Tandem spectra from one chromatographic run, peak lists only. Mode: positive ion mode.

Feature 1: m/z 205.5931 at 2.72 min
[88.0505,5%]
[105.9690,4%]
[126.0456,7%]
[139.0505,13%]
[145.0180,25%]
[148.0582,20%]
[152.0547,5%]
[161.0643,75%]
[163.0286,31%]
[181.0363,13%]
[183.0783,100%]
[184.0779,5%]
[189.0415,24%]
[190.0479,5%]

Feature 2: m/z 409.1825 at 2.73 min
[349.1825,13%]
[407.1889,100%]
[409.1853,22%]

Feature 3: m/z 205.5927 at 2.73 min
[126.0412,14%]
[139.0516,32%]
[143.9740,5%]
[145.0155,9%]
[148.0581,7%]
[152.0633,5%]
[161.0638,53%]
[163.0267,22%]
[181.0382,7%]
[183.0779,100%]
[183.1066,9%]
[184.0818,9%]
[189.0452,9%]
[204.0908,7%]

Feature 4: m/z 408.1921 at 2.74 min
[349.1841,48%]
[350.1868,8%]
[351.1848,2%]
[408.1928,100%]

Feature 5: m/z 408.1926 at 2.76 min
[349.1830,49%]
[350.1857,8%]
[408.1927,100%]

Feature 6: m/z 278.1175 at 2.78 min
[154.0700,2%]
[167.0724,7%]
[183.0677,8%]
[184.0764,100%]
[185.0785,11%]
[278.1176,35%]

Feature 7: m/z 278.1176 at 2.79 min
[120.0815,3%]
[166.0682,2%]
[167.0725,12%]
[168.0754,4%]
[183.0655,10%]
[184.0759,100%]
[185.0788,11%]
[278.1182,44%]

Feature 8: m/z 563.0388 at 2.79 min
[156.0143,3%]
[271.0286,7%]
[293.0148,100%]
[294.0167,12%]
[295.0095,11%]
[311.0230,14%]
[363.1831,2%]
[425.1640,2%]
[431.7333,2%]
[481.2645,3%]
[482.2652,3%]
[545.2183,2%]
[549.2760,3%]

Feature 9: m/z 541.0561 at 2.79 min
[108.0439,2%]
[116.0278,3%]
[156.0115,59%]
[157.0149,5%]
[271.0322,100%]
[272.0351,12%]
[273.0288,10%]

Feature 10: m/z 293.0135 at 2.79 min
[122.0594,12%]
[129.0937,9%]
[148.0770,13%]
[150.0490,9%]
[174.1070,11%]
[179.1168,8%]
[191.0826,8%]
[202.0046,8%]
[202.0868,12%]
[221.0960,9%]
[253.0987,13%]
[276.0280,8%]
[291.1295,8%]
[293.0142,100%]

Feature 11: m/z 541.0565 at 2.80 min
[92.0494,2%]
[108.0418,3%]
[156.0111,42%]
[157.0146,2%]
[227.1048,8%]
[228.1086,3%]
[271.0318,100%]
[272.0360,15%]
[273.0291,10%]
[393.2087,2%]
[539.2685,3%]

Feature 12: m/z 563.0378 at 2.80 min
[116.0731,16%]
[151.0370,11%]
[179.1169,11%]
[208.0910,10%]
[229.1469,14%]
[271.0289,27%]
[285.0247,10%]
[290.0181,11%]
[290.1176,10%]
[293.0117,100%]
[297.1373,10%]
[320.1527,11%]
[415.2534,14%]
[453.2073,17%]

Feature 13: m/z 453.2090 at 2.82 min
[227.1037,3%]
[251.0839,1%]
[393.2104,6%]
[394.2107,2%]
[451.2158,50%]
[453.2103,100%]

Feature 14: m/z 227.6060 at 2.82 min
[139.0503,6%]
[145.0175,12%]
[148.0574,8%]
[152.0613,5%]
[161.0647,43%]
[163.0284,24%]
[174.0720,7%]
[181.0371,14%]
[183.0781,53%]
[189.0415,12%]
[196.0870,7%]
[205.0924,100%]
[206.0961,5%]
[207.0536,21%]

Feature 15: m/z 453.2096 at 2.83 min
[393.2103,11%]
[394.2138,2%]
[451.2151,100%]
[453.2131,19%]

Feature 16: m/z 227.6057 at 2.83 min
[139.0509,5%]
[145.0179,18%]
[161.0638,31%]
[163.0254,12%]
[169.1071,5%]
[174.0725,14%]
[181.0405,15%]
[183.0787,41%]
[189.0435,21%]
[196.0851,8%]
[199.0834,5%]
[205.0917,100%]
[207.0526,32%]
[225.0678,10%]

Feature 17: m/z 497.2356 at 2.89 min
[83.0498,1%]
[130.0707,1%]
[138.0889,1%]
[207.0546,1%]
[251.0830,1%]
[267.1213,2%]
[269.1250,1%]
[277.0989,1%]
[311.8096,1%]
[327.1069,1%]
[335.1793,1%]
[452.2024,1%]
[495.2422,19%]
[497.2361,100%]

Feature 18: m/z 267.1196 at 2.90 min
[81.0712,10%]
[111.0532,9%]
[121.0984,6%]
[126.0541,8%]
[144.0817,7%]
[151.0765,7%]
[185.9942,8%]
[203.0496,6%]
[231.0990,7%]
[250.1562,6%]
[251.0919,10%]
[252.1466,12%]
[261.1023,5%]
[267.1195,100%]

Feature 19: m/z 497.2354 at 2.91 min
[437.2384,5%]
[438.2338,1%]
[495.2409,53%]
[497.2364,100%]

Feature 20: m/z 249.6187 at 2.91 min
[139.0520,10%]
[145.0193,14%]
[161.0652,39%]
[163.0273,23%]
[174.0735,12%]
[181.0384,14%]
[183.0775,28%]
[189.0430,17%]
[196.0885,10%]
[205.0919,50%]
[207.0532,59%]
[225.0602,12%]
[227.1051,100%]
[233.0689,36%]

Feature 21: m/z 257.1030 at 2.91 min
[121.0995,9%]
[138.0341,26%]
[145.0218,13%]
[147.0383,19%]
[152.0613,9%]
[160.0455,16%]
[178.9998,14%]
[182.0620,18%]
[204.0704,21%]
[205.0132,8%]
[206.0155,8%]
[239.1504,9%]
[249.0457,18%]
[257.1037,100%]

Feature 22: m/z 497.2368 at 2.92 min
[437.2364,9%]
[495.2410,100%]
[497.2369,19%]

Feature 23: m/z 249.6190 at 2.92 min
[139.0502,16%]
[145.0178,19%]
[161.0648,26%]
[163.0275,17%]
[174.0699,11%]
[181.0376,12%]
[183.0771,26%]
[189.0434,14%]
[196.0859,12%]
[205.0904,57%]
[207.0569,48%]
[218.1021,9%]
[227.1042,100%]
[233.0704,25%]

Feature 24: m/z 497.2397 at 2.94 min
[437.2352,12%]
[438.2375,3%]
[495.2410,100%]
[497.2421,10%]

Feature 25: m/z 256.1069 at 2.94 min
[114.1321,13%]
[145.0185,9%]
[160.0461,16%]
[161.0651,36%]
[168.0518,17%]
[183.0778,16%]
[184.1508,9%]
[205.0932,10%]
[207.0507,9%]
[212.0869,9%]
[227.1094,10%]
[239.1448,13%]
[240.2009,18%]
[256.1086,100%]

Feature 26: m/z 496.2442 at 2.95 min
[437.2359,63%]
[438.2391,15%]
[493.3084,2%]
[496.2444,100%]

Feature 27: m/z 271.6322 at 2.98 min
[145.0174,19%]
[161.0643,31%]
[163.0287,30%]
[174.0718,25%]
[181.0373,16%]
[183.0775,16%]
[189.0421,14%]
[196.0844,16%]
[205.0903,18%]
[207.0552,48%]
[227.1033,38%]
[233.0692,37%]
[249.1173,100%]
[251.0793,45%]

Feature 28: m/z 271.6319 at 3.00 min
[145.0185,35%]
[161.0647,37%]
[163.0275,38%]
[174.0701,19%]
[183.0786,34%]
[189.0438,20%]
[205.0928,25%]
[207.0531,56%]
[218.0987,19%]
[225.0637,15%]
[227.1052,59%]
[233.0686,52%]
[249.1177,100%]
[251.0786,53%]

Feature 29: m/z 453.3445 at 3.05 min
[114.0918,6%]
[209.1625,10%]
[226.1938,7%]
[227.1756,4%]
[228.1542,4%]
[246.1223,3%]
[322.2485,6%]
[323.2502,3%]
[339.2675,3%]
[435.3327,15%]
[437.2503,3%]
[451.1787,4%]
[451.2315,4%]
[453.3435,100%]

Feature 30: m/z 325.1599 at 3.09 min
[83.0861,10%]
[126.0911,34%]
[136.0747,15%]
[163.0246,8%]
[182.0807,19%]
[194.1385,7%]
[263.1618,92%]
[264.1646,12%]
[307.1544,38%]
[308.1545,9%]
[309.2177,19%]
[320.0928,6%]
[323.1474,12%]
[325.1602,100%]

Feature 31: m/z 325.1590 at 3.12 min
[136.0741,11%]
[164.0673,20%]
[171.1137,8%]
[181.0323,8%]
[182.0799,9%]
[184.1320,10%]
[197.1238,8%]
[221.0499,11%]
[263.1087,8%]
[263.1647,62%]
[264.1663,11%]
[307.1478,22%]
[309.2219,17%]
[325.1627,100%]

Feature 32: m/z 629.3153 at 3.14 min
[126.0958,1%]
[139.0779,1%]
[188.1171,1%]
[251.0890,1%]
[297.1447,1%]
[315.1586,4%]
[316.1624,1%]
[324.1523,1%]
[325.1613,1%]
[532.6552,1%]
[622.0040,1%]
[627.2411,1%]
[627.3167,12%]
[629.3141,100%]

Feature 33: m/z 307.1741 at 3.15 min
[89.0592,100%]
[90.0623,12%]
[133.0847,58%]
[138.0916,13%]
[144.0770,66%]
[164.0721,25%]
[166.0670,14%]
[166.0905,67%]
[177.1106,29%]
[182.0804,17%]
[188.1039,35%]
[210.1194,15%]
[221.1357,13%]
[307.1713,21%]

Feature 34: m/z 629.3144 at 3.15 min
[133.0890,1%]
[161.1359,1%]
[177.0553,1%]
[251.0755,1%]
[293.1471,1%]
[315.1565,6%]
[315.6569,2%]
[316.1551,1%]
[322.1627,1%]
[375.1931,1%]
[447.6550,1%]
[627.2474,1%]
[627.3196,17%]
[629.3141,100%]

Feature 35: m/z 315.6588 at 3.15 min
[89.0588,9%]
[163.0282,7%]
[166.0891,10%]
[174.0720,5%]
[183.0804,6%]
[207.0543,14%]
[218.0988,6%]
[227.1051,5%]
[233.0716,13%]
[251.0796,22%]
[271.1295,5%]
[277.0971,8%]
[293.1453,29%]
[315.6584,100%]

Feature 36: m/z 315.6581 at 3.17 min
[89.0590,19%]
[145.0177,7%]
[166.0908,12%]
[183.0783,7%]
[188.1006,8%]
[189.0435,10%]
[196.0857,10%]
[207.0546,20%]
[233.0704,12%]
[240.1109,8%]
[251.0805,21%]
[277.0951,20%]
[293.1438,24%]
[315.6590,100%]

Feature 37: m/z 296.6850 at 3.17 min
[80.0546,29%]
[89.0589,100%]
[102.0674,38%]
[124.0811,21%]
[133.0845,71%]
[134.0892,7%]
[146.0942,8%]
[155.0990,24%]
[164.1079,8%]
[177.1108,42%]
[178.1164,5%]
[199.1229,11%]
[221.1365,5%]
[295.1629,5%]

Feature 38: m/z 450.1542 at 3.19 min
[132.1001,7%]
[138.0587,8%]
[164.0699,8%]
[237.0867,12%]
[250.0581,8%]
[253.0689,7%]
[259.0948,8%]
[282.0910,11%]
[372.1289,6%]
[404.1692,7%]
[406.1623,9%]
[432.1472,22%]
[448.2259,12%]
[450.1533,100%]

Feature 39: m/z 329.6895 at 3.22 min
[87.0432,6%]
[89.0589,100%]
[90.0609,9%]
[107.0724,7%]
[131.0705,5%]
[133.0861,67%]
[144.0773,87%]
[145.0822,5%]
[166.0902,54%]
[177.1131,31%]
[188.1028,20%]
[210.1168,15%]
[221.1359,10%]
[232.1282,8%]

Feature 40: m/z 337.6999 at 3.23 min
[89.0588,70%]
[133.0846,54%]
[144.0770,54%]
[145.0178,26%]
[166.0903,94%]
[188.1030,55%]
[207.0527,28%]
[218.1014,29%]
[233.0690,50%]
[251.0797,45%]
[277.0964,38%]
[293.1442,34%]
[315.1555,100%]
[329.1852,30%]

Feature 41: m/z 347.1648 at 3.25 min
[89.0592,3%]
[133.0863,5%]
[134.0849,3%]
[138.0118,3%]
[155.0969,4%]
[160.0444,3%]
[171.0167,3%]
[177.1165,4%]
[204.0623,4%]
[228.1963,3%]
[249.0469,3%]
[257.0511,3%]
[345.1509,4%]
[347.1656,100%]

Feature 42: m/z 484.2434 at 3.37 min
[126.1002,4%]
[136.0741,5%]
[147.0874,5%]
[168.0995,9%]
[194.1036,17%]
[341.1518,9%]
[342.1537,6%]
[359.1591,23%]
[360.1618,6%]
[438.2267,4%]
[481.2611,7%]
[482.2227,8%]
[482.2802,6%]
[484.2419,100%]

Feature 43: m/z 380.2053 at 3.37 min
[89.0589,99%]
[103.0391,39%]
[133.0881,100%]
[144.0771,38%]
[166.0900,25%]
[173.0848,30%]
[177.1118,68%]
[188.1003,36%]
[195.0911,33%]
[210.1158,40%]
[232.1330,42%]
[265.1542,24%]
[362.2239,48%]
[370.7433,25%]

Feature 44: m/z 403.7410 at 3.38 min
[89.0589,100%]
[90.0618,12%]
[133.0861,55%]
[144.0779,33%]
[166.0900,60%]
[177.1131,41%]
[188.1028,65%]
[210.1169,38%]
[232.1294,23%]
[251.0803,13%]
[254.1425,16%]
[384.2372,33%]
[395.2306,65%]
[395.7261,22%]

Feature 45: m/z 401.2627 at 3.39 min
[89.0591,87%]
[133.0847,100%]
[144.0772,17%]
[166.0894,23%]
[177.1119,39%]
[188.1053,35%]
[210.1161,15%]
[221.1402,37%]
[251.0785,14%]
[254.1409,17%]
[384.2375,48%]
[384.7358,16%]
[395.2257,32%]
[399.2076,38%]

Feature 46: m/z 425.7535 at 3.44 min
[89.0588,100%]
[133.0857,69%]
[134.0904,12%]
[144.0775,26%]
[166.0899,34%]
[177.1120,31%]
[188.1033,36%]
[210.1159,29%]
[221.1391,20%]
[232.1289,34%]
[254.1417,16%]
[406.2487,13%]
[417.2397,76%]
[417.7447,22%]

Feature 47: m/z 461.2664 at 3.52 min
[87.0451,15%]
[89.0594,100%]
[124.0802,11%]
[133.0866,95%]
[144.0772,31%]
[166.0900,43%]
[177.1124,74%]
[188.1044,35%]
[199.1230,12%]
[210.1180,21%]
[221.1389,31%]
[232.1320,18%]
[459.2419,21%]
[461.2701,16%]

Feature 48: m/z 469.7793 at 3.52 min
[89.0598,100%]
[133.0863,83%]
[144.0770,17%]
[166.0899,26%]
[177.1128,64%]
[188.1033,38%]
[210.1177,39%]
[221.1371,25%]
[232.1301,23%]
[254.1446,19%]
[276.1544,14%]
[450.2797,17%]
[461.2654,56%]
[461.7728,21%]

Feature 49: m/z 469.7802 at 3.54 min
[87.0428,17%]
[89.0588,100%]
[133.0858,87%]
[144.0777,33%]
[166.0912,37%]
[177.1125,51%]
[188.1021,27%]
[210.1174,34%]
[221.1400,22%]
[232.1312,27%]
[254.1455,32%]
[450.2833,17%]
[461.2711,51%]
[461.7711,41%]

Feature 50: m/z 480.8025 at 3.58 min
[89.0593,95%]
[133.0865,100%]
[144.0776,19%]
[155.0980,15%]
[177.1124,95%]
[188.1053,22%]
[199.1236,11%]
[210.1158,14%]
[221.1397,32%]
[232.1291,15%]
[283.1740,13%]
[373.2358,14%]
[472.2897,12%]
[479.2509,35%]

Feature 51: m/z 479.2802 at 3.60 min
[89.0605,57%]
[103.0362,22%]
[124.0809,35%]
[133.0866,100%]
[146.0935,19%]
[166.0889,19%]
[168.1100,20%]
[177.1124,97%]
[199.1261,52%]
[206.1115,15%]
[221.1394,57%]
[243.1506,19%]
[250.1482,15%]
[371.2431,15%]

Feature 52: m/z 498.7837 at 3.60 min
[87.0448,19%]
[89.0588,70%]
[131.0734,23%]
[133.0864,100%]
[155.1003,27%]
[166.0901,22%]
[177.1124,72%]
[199.1341,21%]
[221.1358,28%]
[230.1631,19%]
[437.2437,21%]
[490.2658,26%]
[497.2038,44%]
[498.7806,32%]

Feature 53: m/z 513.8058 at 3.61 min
[89.0588,92%]
[133.0851,92%]
[144.0771,36%]
[166.0913,36%]
[177.1117,52%]
[188.1053,27%]
[221.1386,29%]
[232.1292,35%]
[254.1426,57%]
[502.8164,21%]
[505.2938,100%]
[505.7930,50%]
[506.2985,21%]
[513.8030,45%]

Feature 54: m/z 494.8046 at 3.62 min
[80.0539,24%]
[89.0587,100%]
[124.0809,16%]
[131.0711,8%]
[133.0857,97%]
[134.0883,11%]
[146.0975,11%]
[155.0983,40%]
[177.1107,52%]
[199.1256,23%]
[221.1408,40%]
[243.1523,8%]
[475.2363,16%]
[493.2500,12%]

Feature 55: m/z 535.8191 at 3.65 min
[89.0584,76%]
[133.0864,100%]
[166.0893,30%]
[177.1102,35%]
[188.1023,17%]
[210.1185,24%]
[221.1398,22%]
[232.1307,13%]
[254.1420,17%]
[524.8287,29%]
[527.3060,50%]
[527.8120,26%]
[533.3513,14%]
[535.8128,31%]

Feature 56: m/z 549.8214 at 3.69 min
[89.0593,100%]
[133.0861,94%]
[144.0769,11%]
[155.1001,8%]
[166.0894,18%]
[177.1110,48%]
[188.1001,19%]
[199.1225,10%]
[210.1074,9%]
[221.1369,22%]
[232.1302,17%]
[243.1517,17%]
[265.1650,8%]
[547.3455,23%]

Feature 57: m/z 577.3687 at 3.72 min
[89.0588,100%]
[133.0864,72%]
[144.0772,25%]
[166.0902,20%]
[177.1104,39%]
[210.1196,12%]
[221.1384,17%]
[568.8528,34%]
[569.3221,12%]
[569.3582,31%]
[571.3297,62%]
[571.8231,18%]
[575.3111,28%]
[577.3684,34%]

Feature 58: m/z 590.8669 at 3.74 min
[89.0586,91%]
[131.0706,15%]
[133.0851,100%]
[144.0787,24%]
[155.0995,13%]
[166.0897,14%]
[177.1108,86%]
[188.1025,31%]
[199.1248,14%]
[210.1202,15%]
[221.1385,31%]
[265.1649,13%]
[582.3528,14%]
[589.3134,69%]

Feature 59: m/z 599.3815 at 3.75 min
[89.0586,97%]
[133.0868,100%]
[177.1117,50%]
[210.1137,20%]
[221.1374,32%]
[232.1307,17%]
[254.1420,28%]
[265.1613,15%]
[582.3584,15%]
[590.8694,43%]
[591.3797,31%]
[593.3434,52%]
[597.3284,34%]
[599.3801,48%]

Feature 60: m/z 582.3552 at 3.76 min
[87.0430,14%]
[89.0593,92%]
[102.0678,10%]
[117.0875,11%]
[124.0808,16%]
[131.0710,9%]
[133.0847,100%]
[134.0905,9%]
[155.0975,16%]
[177.1112,61%]
[199.1248,20%]
[221.1362,28%]
[243.1511,18%]
[579.3570,9%]

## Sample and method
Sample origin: Homo sapiens
Instrument: maXis
Study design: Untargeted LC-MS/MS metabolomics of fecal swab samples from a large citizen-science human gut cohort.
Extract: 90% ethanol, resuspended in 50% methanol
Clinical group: unhealthy (not otherwise specified)
Material: feces
Project: AmericanGut3K dataset
